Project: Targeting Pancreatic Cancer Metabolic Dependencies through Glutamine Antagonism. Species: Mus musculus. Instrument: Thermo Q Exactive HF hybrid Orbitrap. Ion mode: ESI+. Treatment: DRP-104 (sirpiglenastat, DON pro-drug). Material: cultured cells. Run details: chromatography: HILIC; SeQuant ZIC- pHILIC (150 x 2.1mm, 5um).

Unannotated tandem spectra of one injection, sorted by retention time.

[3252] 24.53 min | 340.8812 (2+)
62.9826:4 128.9537:100 234.9178:11 340.8820:27 358.8929:11

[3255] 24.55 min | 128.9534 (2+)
61.9748:4 62.9825:31 78.0125:2 78.0172:4 78.0257:2 78.0329:4 78.0369:2 78.0424:3 93.7557:1 109.4900:1 109.4986:2 109.5084:1 121.8893:1 121.8990:4 121.9152:3 121.9279:4 121.9370:2 121.9468:1 128.9537:100

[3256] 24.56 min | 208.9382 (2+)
62.9826:4 78.0151:6 78.0298:5 78.0418:6 121.9185:10 121.9429:8 128.9537:100 211.0864:7

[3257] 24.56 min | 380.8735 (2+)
128.9537:100 234.9178:8 340.8819:32 358.8913:6 380.8744:53 398.8850:8

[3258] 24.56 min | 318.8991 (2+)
78.0077:18 78.0146:55 78.0200:24 78.0224:18 78.0269:61 78.0369:60 78.0417:22 78.0465:28 78.0515:26 108.5355:17 108.5455:27 108.5547:16 121.8928:47 121.9088:18 121.9185:100 121.9364:64 121.9461:25 121.9550:36 121.9645:17 128.9537:95 214.9780:25 274.9111:60

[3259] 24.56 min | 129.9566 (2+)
62.9825:30 77.9954:9 78.0031:12 78.0075:12 78.0142:27 78.0196:11 78.0259:33 78.0354:29 78.0409:30 78.0452:11 78.0499:15 93.9329:11 121.8761:12 121.8891:9 121.8997:36 121.9117:20 121.9226:36 121.9315:15 121.9401:38 121.9581:10 126.4000:11 129.9570:100

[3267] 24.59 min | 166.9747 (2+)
73.4096:16 78.0058:32 78.0130:26 78.0181:78 78.0252:34 78.0305:58 78.0397:86 78.0501:27 78.0609:17 109.6295:19 109.6443:18 109.6546:22 109.6645:22 121.8780:21 121.8918:52 121.9029:30 121.9162:100 121.9360:36 121.9466:46 121.9648:20 127.9043:19 166.9759:21

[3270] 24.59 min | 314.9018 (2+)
78.0154:5 78.0291:7 78.0402:7 121.9004:5 121.9169:8 121.9392:6 128.9536:100 210.2052:6 234.9175:15 274.9101:48 314.9028:28

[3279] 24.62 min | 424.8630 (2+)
62.9824:6 78.0019:5 78.0138:13 78.0269:17 78.0367:16 78.0466:4 78.0516:5 121.8921:12 121.9170:23 121.9363:14 128.9538:100 214.9301:6 234.9169:5 340.8821:35 358.8920:10 380.8746:82 398.8839:15

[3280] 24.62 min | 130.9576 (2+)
54.1915:11 62.9826:29 78.0037:12 78.0081:12 78.0148:29 78.0205:13 78.0271:42 78.0362:28 78.0420:23 78.0449:11 78.0511:19 93.7527:10 108.9157:20 108.9249:13 121.8772:17 121.9008:38 121.9134:23 121.9243:35 121.9326:11 121.9425:44 127.0415:12 130.9578:100

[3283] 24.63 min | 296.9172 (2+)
54.1893:20 77.9989:25 78.0040:28 78.0089:32 78.0149:69 78.0193:28 78.0256:51 78.0329:54 78.0388:52 78.0460:47 93.7568:22 121.8694:36 121.8896:92 121.9099:63 121.9351:100 121.9525:22 121.9617:33 126.3151:22 128.9538:36 212.1741:27 212.1968:23 234.9177:18

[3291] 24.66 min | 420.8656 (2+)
62.9825:5 78.0124:6 78.0242:7 78.0332:6 78.0390:6 121.8902:8 121.9147:11 121.9307:7 121.9421:5 128.9538:100 210.2112:8 301.5154:4 340.8821:29 358.8920:9 380.8744:35 398.8843:6 420.8669:90

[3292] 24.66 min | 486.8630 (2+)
62.9826:5 128.9538:100 340.8818:12 380.8741:6 446.8463:36

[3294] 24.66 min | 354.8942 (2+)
78.0156:9 78.0260:10 78.0403:7 121.8898:4 121.9005:5 121.9112:7 121.9226:7 121.9388:9 128.9537:100 234.9184:11 274.9101:58 314.9029:44 354.8952:66

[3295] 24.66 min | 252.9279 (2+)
62.9826:22 78.0047:12 78.0109:13 78.0167:26 78.0236:15 78.0283:13 78.0323:25 78.0385:35 78.0470:10 108.3434:9 121.8754:8 121.8874:20 121.8994:21 121.9116:30 121.9290:30 121.9412:29 121.9586:9 126.3771:9 128.9537:100 179.1019:9 212.0322:13 213.0046:16

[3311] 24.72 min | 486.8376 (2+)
62.9825:6 128.9537:100 340.8817:11 380.8748:4 446.8460:36 486.8385:78

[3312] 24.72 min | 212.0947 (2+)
58.0660:5 72.0815:4 78.0056:1 78.0117:1 78.0175:2 78.0290:2 78.0380:3 78.0466:1 78.0515:1 88.0765:1 90.0919:5 108.8760:1 108.8844:1 121.8909:3 121.9138:4 121.9308:2 121.9424:3 121.9593:1 123.0113:4 126.9925:1 168.0691:1 212.0951:100

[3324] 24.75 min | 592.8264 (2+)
62.9825:5 128.9537:100 446.8462:9 486.8386:12 552.8109:12

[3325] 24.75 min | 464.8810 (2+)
78.0028:22 78.0119:22 78.0176:53 78.0272:60 78.0345:23 78.0398:54 78.0512:20 108.6522:23 108.6601:18 121.8896:47 121.9003:22 121.9094:19 121.9200:74 121.9334:28 121.9443:30 121.9585:20 128.9538:100 340.8815:98 352.0345:19 358.8929:46 446.8447:27 487.6386:26

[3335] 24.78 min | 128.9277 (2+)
61.9747:10 62.9826:100 78.0176:6 78.0262:7 78.0373:11 78.0492:6 121.8940:11 121.9119:8 121.9230:4 121.9346:9

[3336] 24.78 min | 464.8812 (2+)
78.0019:19 78.0134:59 78.0206:17 78.0248:51 78.0349:46 78.0436:27 108.9845:19 121.8702:23 121.8835:17 121.8937:64 121.9068:18 121.9173:53 121.9255:19 121.9356:48 121.9526:18 128.9535:71 180.1521:25 209.6117:100 340.8821:59 358.8935:22 487.6267:19 487.7077:18

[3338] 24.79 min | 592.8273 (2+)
62.9826:6 128.9537:100 446.8463:10 486.8383:11 552.8098:14

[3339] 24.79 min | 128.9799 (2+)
61.9748:14 62.9826:100 121.8945:4 121.9178:5

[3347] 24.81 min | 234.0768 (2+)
78.0037:4 78.0148:8 78.0260:7 78.0341:8 78.0478:5 112.0735:21 121.8864:6 121.9084:7 121.9198:5 121.9355:11 128.9538:10 144.9931:100 163.0032:4 212.5551:6 234.0769:84

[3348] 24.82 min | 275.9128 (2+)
62.9826:6 78.0134:10 78.0262:12 78.0362:11 78.0462:4 78.0509:5 109.0674:4 121.8939:13 121.9186:16 121.9381:12 128.9538:86 129.9571:100 235.9208:17 275.9128:10

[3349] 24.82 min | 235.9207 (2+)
62.9826:5 78.0001:4 78.0133:16 78.0181:4 78.0268:11 78.0307:12 78.0368:13 78.0416:8 78.0468:6 108.6925:6 108.7004:5 121.8758:4 121.8903:16 121.9171:17 121.9246:12 121.9370:13 121.9469:5 121.9560:5 128.9536:98 129.9570:100 146.9891:8 189.8823:5

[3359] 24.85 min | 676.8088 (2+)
62.9825:6 78.0050:7 78.0136:16 78.0280:7 78.0338:11 78.0396:6 78.0435:8 78.0507:5 109.6373:5 121.8755:5 121.8938:18 121.9100:11 121.9211:7 121.9328:13 121.9433:6 121.9507:5 128.9537:100 355.2144:4 487.6419:7 552.8101:90 553.3137:5 660.5243:6

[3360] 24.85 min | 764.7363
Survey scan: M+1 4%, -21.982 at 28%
62.9825:8 78.0154:10 78.0362:9 78.0479:5 109.0289:4 121.8924:9 121.9102:5 121.9221:7 121.9342:8 128.9537:100 487.6877:5 764.7394:33

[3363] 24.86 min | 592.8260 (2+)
62.9826:6 128.9536:100 446.8456:8 486.8382:10 552.8096:14

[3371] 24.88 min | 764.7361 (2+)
62.9826:7 78.0134:8 78.0243:6 78.0380:10 121.8865:5 121.8986:7 121.9079:5 121.9201:9 121.9363:9 128.9536:100 764.7390:42

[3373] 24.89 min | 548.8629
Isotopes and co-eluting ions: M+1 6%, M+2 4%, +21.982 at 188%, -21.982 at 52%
78.0052:32 78.0144:81 78.0195:30 78.0241:20 78.0291:29 78.0333:24 78.0362:36 78.0413:39 78.0478:25 78.0525:20 121.8678:30 121.8779:23 121.8949:81 121.9145:90 121.9245:21 121.9397:85 121.9480:27 121.9608:28 128.9538:52 210.2294:100 380.8745:37 487.6985:27

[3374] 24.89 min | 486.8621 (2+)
62.9825:5 128.9537:100 340.8820:11 380.8745:5 446.8459:37

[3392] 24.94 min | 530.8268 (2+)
62.9826:6 78.0050:5 78.0163:11 78.0278:10 78.0335:8 78.0372:7 78.0423:8 121.9008:8 121.9123:7 121.9232:12 121.9415:12 121.9494:4 128.9537:100 209.9505:6 209.9754:9 352.0581:4 446.8467:40 486.8391:81 487.6954:7

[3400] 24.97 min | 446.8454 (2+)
62.9825:5 128.9537:100 340.8819:15 358.8921:4 446.8460:75

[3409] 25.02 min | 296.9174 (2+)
77.9933:20 77.9996:21 78.0052:31 78.0175:77 78.0243:27 78.0297:53 78.0390:92 78.0439:33 78.0487:30 78.0532:25 94.7970:20 109.3938:28 121.8737:29 121.8877:29 121.8979:90 121.9101:23 121.9216:100 121.9414:92 121.9496:33 121.9594:22 128.9540:25 212.1880:59

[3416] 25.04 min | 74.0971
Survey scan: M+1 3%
65.9056:2 74.0972:100

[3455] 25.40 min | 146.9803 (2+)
64.9281:56 78.0046:13 78.0098:22 78.0170:23 78.0221:24 78.0249:8 78.0297:23 78.0334:20 78.0395:27 78.0439:13 78.0488:22 108.6850:8 121.8706:11 121.8816:11 121.8945:38 121.9048:28 121.9186:39 121.9381:36 121.9475:15 121.9566:17 123.9646:100 126.7790:12

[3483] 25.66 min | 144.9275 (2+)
62.9298:46 78.0187:7 78.0294:5 78.0376:12 78.0509:5 121.8915:7 121.9124:7 121.9234:7 121.9398:12 121.9663:100 126.7440:4 144.9278:7

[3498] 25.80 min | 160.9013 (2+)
70.0404:8 78.0039:19 78.0118:16 78.0172:36 78.0250:31 78.0306:12 78.0361:33 78.0416:11 78.0477:11 78.0521:13 94.2284:8 108.7047:10 111.7479:7 121.8727:10 121.8880:12 121.8989:28 121.9145:46 121.9357:38 121.9579:12 121.9663:8 160.9015:100 179.6906:10

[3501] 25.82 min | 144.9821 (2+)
62.9299:53 77.9845:4 78.0040:6 78.0132:7 78.0186:13 78.0278:19 78.0350:7 78.0399:17 78.0513:6 108.6661:4 121.8326:5 121.8722:6 121.8828:4 121.9005:11 121.9186:27 121.9329:5 121.9410:16 121.9663:100 126.7652:6

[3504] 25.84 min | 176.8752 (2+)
54.1923:6 77.9921:6 78.0043:10 78.0156:25 78.0285:20 78.0377:22 78.0474:5 78.0516:8 94.2117:5 108.6745:5 108.6918:7 121.8294:4 121.8557:4 121.8693:6 121.8915:19 121.9150:29 121.9342:8 121.9446:17 121.9620:6 126.7648:6 126.7761:8 176.8755:100

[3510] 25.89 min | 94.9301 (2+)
51.2334:8 52.5730:8 54.0346:42 54.1735:9 54.1940:7 56.5017:8 65.3387:9 68.0503:100 78.0059:18 78.0148:32 78.0244:14 78.0296:42 78.0362:21 78.0416:46 78.0480:14 78.0523:12 94.9302:92 101.0891:12 108.7131:12

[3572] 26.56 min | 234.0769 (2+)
72.9426:6 78.0054:7 78.0173:20 78.0296:24 78.0394:25 78.0493:6 78.0534:6 93.7531:9 108.9583:10 108.9672:10 112.0736:26 121.8969:26 121.9110:9 121.9215:31 121.9316:9 121.9413:23 121.9681:6 144.9930:94 180.1154:9 213.9971:8 214.0166:6 234.0773:100

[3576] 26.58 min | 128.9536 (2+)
54.1929:7 62.9825:32 77.9968:8 78.0057:9 78.0099:7 78.0176:36 78.0259:13 78.0316:20 78.0420:29 78.0519:15 108.7640:8 108.7747:9 121.8756:13 121.9006:31 121.9153:25 121.9268:23 121.9362:16 121.9469:21 121.9665:10 126.8568:8 126.8678:8 128.9537:100

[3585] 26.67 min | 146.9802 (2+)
64.9281:57 78.0068:19 78.0166:46 78.0274:34 78.0323:27 78.0352:10 78.0408:36 78.0449:13 78.0487:14 78.0532:12 108.7124:11 108.7312:13 121.8696:11 121.8882:20 121.9003:42 121.9204:56 121.9286:25 121.9351:28 121.9460:23 121.9609:16 123.9646:100 126.8183:13

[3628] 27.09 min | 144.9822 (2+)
62.9298:48 77.9998:5 78.0047:9 78.0158:17 78.0272:17 78.0354:13 78.0409:7 78.0448:5 78.0494:9 108.6537:5 108.6623:6 108.6724:5 113.8573:4 121.8665:5 121.8761:8 121.8981:18 121.9201:23 121.9364:16 121.9666:100 126.7388:5 126.7504:5

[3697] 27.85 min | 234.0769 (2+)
78.0033:4 78.0120:7 78.0274:6 78.0321:8 78.0395:5 108.8285:5 112.0734:19 121.8733:4 121.8908:10 121.9089:5 121.9200:7 121.9285:8 121.9327:7 121.9437:5 144.9931:100 163.0034:4 213.9994:5 234.0772:83

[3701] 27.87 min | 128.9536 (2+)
62.9826:25 78.0065:10 78.0156:20 78.0211:9 78.0253:9 78.0312:16 78.0325:15 78.0375:13 78.0429:11 78.0499:6 108.5178:6 108.5266:7 121.8794:6 121.8885:10 121.8982:23 121.9166:28 121.9314:16 121.9405:24 121.9545:6 121.9643:7 126.5882:6 128.9538:100

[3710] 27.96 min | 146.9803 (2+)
64.9281:56 77.9937:9 78.0068:9 78.0144:25 78.0200:13 78.0284:33 78.0378:32 78.0431:11 78.0478:12 78.0528:10 93.7560:10 99.6703:7 121.8536:8 121.8950:38 121.9048:13 121.9195:49 121.9295:9 121.9407:42 121.9602:12 123.9647:100 126.7373:8 126.7481:9

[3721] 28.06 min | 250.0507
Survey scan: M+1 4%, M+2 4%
77.9840:12 78.0102:13 78.0141:23 78.0193:20 78.0256:24 78.0312:28 78.0398:42 78.0450:24 78.0534:14 121.8713:15 121.8847:16 121.8923:33 121.9033:16 121.9067:14 121.9151:45 121.9264:33 121.9429:44 121.9536:16 160.9671:57 213.0565:23 220.7416:9 250.0513:100

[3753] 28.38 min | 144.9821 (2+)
62.9299:59 78.0010:6 78.0058:6 78.0109:19 78.0206:12 78.0274:6 78.0305:11 78.0353:23 78.0437:7 78.0482:8 93.7545:5 94.2430:5 108.7218:5 121.8703:6 121.8799:7 121.8908:24 121.9002:6 121.9117:25 121.9274:12 121.9381:18 121.9662:100 126.8159:7

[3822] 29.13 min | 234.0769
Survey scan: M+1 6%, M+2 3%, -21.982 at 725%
78.0125:6 78.0268:8 78.0331:4 78.0384:9 112.0737:22 121.8874:4 121.8982:5 121.9149:12 121.9367:9 144.9931:100 214.0044:5 234.0772:88

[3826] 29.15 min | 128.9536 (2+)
62.9826:21 77.9669:5 77.9785:5 78.0014:10 78.0073:8 78.0117:27 78.0232:20 78.0310:10 78.0365:18 78.0440:11 88.6221:5 108.7003:5 108.7094:6 121.8624:5 121.8822:7 121.8926:19 121.9133:29 121.9284:14 121.9392:8 121.9550:11 126.7879:6 128.9537:100

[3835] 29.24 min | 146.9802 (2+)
64.9280:53 78.0042:15 78.0161:45 78.0224:18 78.0278:47 78.0371:63 78.0418:18 78.0508:15 82.4484:11 87.2588:10 93.7556:15 94.2116:18 108.6908:19 121.8518:13 121.8889:36 121.9120:69 121.9235:38 121.9409:36 121.9581:14 123.9645:100 126.7729:19 163.7008:11

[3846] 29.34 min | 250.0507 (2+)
78.0010:16 78.0074:11 78.0117:35 78.0179:14 78.0227:36 78.0314:38 78.0367:40 78.0447:16 93.7579:10 94.2428:10 101.7326:10 108.7068:11 121.8823:16 121.8916:47 121.9038:12 121.9125:68 121.9296:32 121.9397:35 126.8102:17 160.9668:69 213.0547:27 250.0508:100

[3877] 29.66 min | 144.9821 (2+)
62.9299:49 78.0028:9 78.0070:6 78.0156:20 78.0233:17 78.0289:9 78.0343:15 78.0397:12 78.0451:6 78.0501:10 108.7084:5 108.7179:6 121.8676:6 121.8927:27 121.9074:10 121.9187:29 121.9395:25 121.9668:100 126.8043:7 126.8192:5 127.4185:5 144.9822:6
